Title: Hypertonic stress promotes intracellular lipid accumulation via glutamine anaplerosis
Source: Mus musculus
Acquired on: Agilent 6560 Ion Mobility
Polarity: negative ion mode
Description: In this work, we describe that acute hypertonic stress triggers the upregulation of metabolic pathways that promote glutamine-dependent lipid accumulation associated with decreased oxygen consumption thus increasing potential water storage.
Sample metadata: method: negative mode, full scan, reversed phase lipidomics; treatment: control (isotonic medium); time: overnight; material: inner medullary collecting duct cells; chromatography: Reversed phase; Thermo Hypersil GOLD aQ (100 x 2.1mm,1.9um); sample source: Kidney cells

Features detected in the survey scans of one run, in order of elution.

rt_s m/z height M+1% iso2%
958 993.0640 8.7e3 - -
958 1075.0623 7.6e3 - -
959 812.6511 2.2e4 58 -
959 194.9893 2.2e4 - -
959 271.1906 9.9e3 - -
959 212.9976 9.4e3 - -
959 1071.0689 8.4e3 - -
960 173.0453 1.1e4 - -
962 940.6893 2.0e4 56 -
962 760.6218 1.8e4 55 -
963 829.7987 1.9e4 70 79
964 577.5917 1.4e4 - -
965 283.0058 1.1e4 - -
965 1687.3634 9.9e3 103 -
965 806.7659 9.1e3 - -
966 876.6804 1.9e4 63 -
966 995.6643 1.3e4 - -
966 745.7403 1.2e4 - -
966 1030.7836 1.1e4 - -
966 757.7432 1.1e4 - -
966 155.0711 1.0e4 - -
966 633.6180 1.0e4 - -
966 239.0595 1.0e4 - -
966 956.6553 8.5e3 - -
968 799.6690 2.1e4 48 -
968 818.8013 8.8e3 - -
968 549.5250 8.3e3 - -
969 635.6296 8.9e3 - -
969 891.8307 8.6e3 - -
970 931.8677 9.7e3 - -
970 223.0004 7.6e3 - -
971 896.6393 1.1e4 - -
971 271.0050 9.6e3 - -
971 862.8234 9.6e3 - -
971 866.6634 9.2e3 - -
971 891.0617 8.6e3 - -
972 847.8044 2.0e4 62 -
972 863.6531 1.3e4 - -
973 1037.7774 2.3e4 64 -
973 761.7602 1.7e4 - -
973 591.6062 1.6e4 - -
973 273.0155 1.1e4 - -
973 985.7466 8.7e3 - -
973 945.8761 8.5e3 - -
974 873.8233 9.7e3 - -
974 272.9968 9.3e3 - -
974 260.9988 9.0e3 - -
975 591.5713 8.5e3 - -
976 266.9988 1.2e4 - -
976 211.0005 8.5e3 - -
977 887.8400 1.6e4 66 -
977 773.7721 1.3e4 - -
977 259.1184 8.6e3 - -
977 1009.0663 8.0e3 - -
978 1014.7862 1.4e4 68 -
979 680.6551 1.8e4 - -
979 273.0100 1.3e4 - -
979 271.1907 9.8e3 - -
979 285.2063 9.4e3 - -
981 962.7568 1.1e4 - -
982 803.7807 1.7e4 59 -
982 284.9968 1.3e4 - -
982 347.0061 1.1e4 - -
983 267.0051 1.1e4 - -
983 1095.0704 7.9e3 - -
983 185.0273 7.9e3 - -
984 279.0041 1.2e4 - -
984 257.1389 7.8e3 - -
985 777.0440 1.3e4 - -
985 790.5506 8.2e3 - -
985 1059.0667 8.0e3 - -
986 393.0069 1.1e4 - -
986 234.9995 9.0e3 - -
987 233.0033 9.7e3 - -
987 1205.0754 7.8e3 - -
988 315.0030 1.3e4 - -
988 260.9998 9.5e3 - -
988 1217.0782 8.1e3 - -
988 802.5600 8.0e3 - -
989 369.0341 1.2e4 - -
989 266.9877 1.1e4 - -
989 812.6523 9.8e3 - -
989 1171.0759 7.8e3 - -
990 242.9899 1.7e4 - -
990 990.7866 1.3e4 - -
990 264.9911 1.3e4 - -
991 429.0157 1.5e4 - -
991 1006.7815 1.4e4 - -
991 222.9989 9.7e3 - -
991 259.1182 8.6e3 - -
992 875.8412 2.0e4 62 -
992 1244.9193 1.5e4 - -
993 399.0115 1.7e4 - -
993 313.0054 1.6e4 - -
993 1294.9156 1.2e4 - -
993 1032.7980 1.2e4 - -
993 871.8462 1.0e4 - -
993 243.1596 8.9e3 - -
993 229.0075 8.4e3 - -
993 1161.0711 8.3e3 - -
993 1037.7873 8.3e3 - -
994 964.7728 1.8e4 77 -
994 244.9923 1.7e4 - -
994 1111.0705 8.1e3 - -
994 1165.0690 7.7e3 - -
995 873.8519 9.8e3 - -
995 1123.0718 8.3e3 - -
995 1187.0769 8.0e3 - -
996 481.0102 1.5e4 - -
996 541.0250 1.5e4 - -
996 587.0322 1.2e4 - -
996 1065.8095 9.6e3 - -
996 1157.0782 8.6e3 - -
996 199.0003 8.1e3 - -
997 451.0162 1.6e4 - -
997 575.0284 1.5e4 - -
997 243.0043 9.7e3 - -
997 285.2066 9.2e3 - -
998 507.0216 1.4e4 - -
998 851.0511 1.3e4 - -
998 1013.7779 1.0e4 - -
998 991.0629 1.0e4 - -
998 1004.7692 9.7e3 - -
999 475.0186 1.5e4 - -
999 387.0148 1.5e4 - -
999 877.0535 1.2e4 - -
999 305.0207 1.2e4 - -
999 966.7852 9.8e3 - -
999 170.9876 9.6e3 - -
1000 940.7689 1.8e4 68 -
1000 363.0080 1.8e4 - -
1000 673.0362 1.5e4 - -
1000 629.0314 1.5e4 - -
1000 833.0498 1.3e4 - -
1000 233.0036 1.0e4 - -
1001 645.0290 1.4e4 - -
1001 278.9992 1.0e4 - -
1001 265.0089 9.6e3 - -
1001 787.7878 9.5e3 - -
1001 1394.9123 9.2e3 - -
1001 1159.0724 8.0e3 - -
1002 411.0128 1.5e4 - -
1002 231.0035 1.4e4 - -
1003 1008.7981 2.2e4 71 -
1003 435.0134 1.7e4 - -
1003 292.9987 1.3e4 - -
1003 983.0619 1.1e4 - -
1003 1217.0808 7.6e3 - -
1004 471.0168 1.5e4 - -
1004 653.0355 1.4e4 - -
1004 305.0066 1.4e4 - -
1004 815.0485 1.3e4 - -
1004 619.6388 1.3e4 - -
1004 845.0498 1.3e4 - -
1004 1105.0696 9.6e3 - -
1004 1125.0741 8.9e3 - -
1005 561.0276 1.6e4 - -
1005 254.9874 1.5e4 - -
1005 252.9907 1.1e4 - -
1005 255.0042 1.1e4 - -
1005 1161.0753 9.0e3 - -
1005 1121.0720 8.7e3 - -
1005 1175.0764 8.6e3 - -
1005 178.9943 8.2e3 - -
1005 253.0082 8.1e3 - -
1006 236.9968 1.9e4 - -
1006 337.0080 1.5e4 - -
1006 823.0479 1.4e4 - -
1006 297.0016 1.3e4 - -
1006 915.0563 1.2e4 - -
1006 270.9983 1.0e4 - -
1006 205.0062 8.5e3 - -
1007 879.0536 1.3e4 - -
1007 209.0029 1.3e4 - -
1007 911.0570 1.2e4 - -
1007 251.0006 1.1e4 - -
1007 929.8874 9.0e3 - -
1007 1163.0751 8.6e3 - -
1007 1189.0769 8.5e3 - -
1008 339.0067 2.0e4 - -
1008 276.9962 1.9e4 - -
1008 317.0031 1.6e4 - -
1008 267.0054 1.1e4 - -
1008 266.9878 1.1e4 - -
1008 815.8193 8.8e3 - -
1008 1151.0736 8.0e3 - -
1009 289.0067 1.6e4 - -
1009 1044.9341 1.4e4 - -
1009 155.0711 9.8e3 - -
1009 1169.0737 8.0e3 - -
1010 1344.9097 1.3e4 - -
1010 979.0618 1.1e4 - -
1010 1113.0735 8.9e3 - -
1010 1095.0661 8.3e3 - -
1010 198.9995 8.0e3 - -
1010 1191.0757 8.0e3 - -
1011 693.0374 1.5e4 - -
1011 649.0333 1.3e4 - -
1011 311.0036 1.2e4 - -
1011 1039.0667 1.0e4 - -
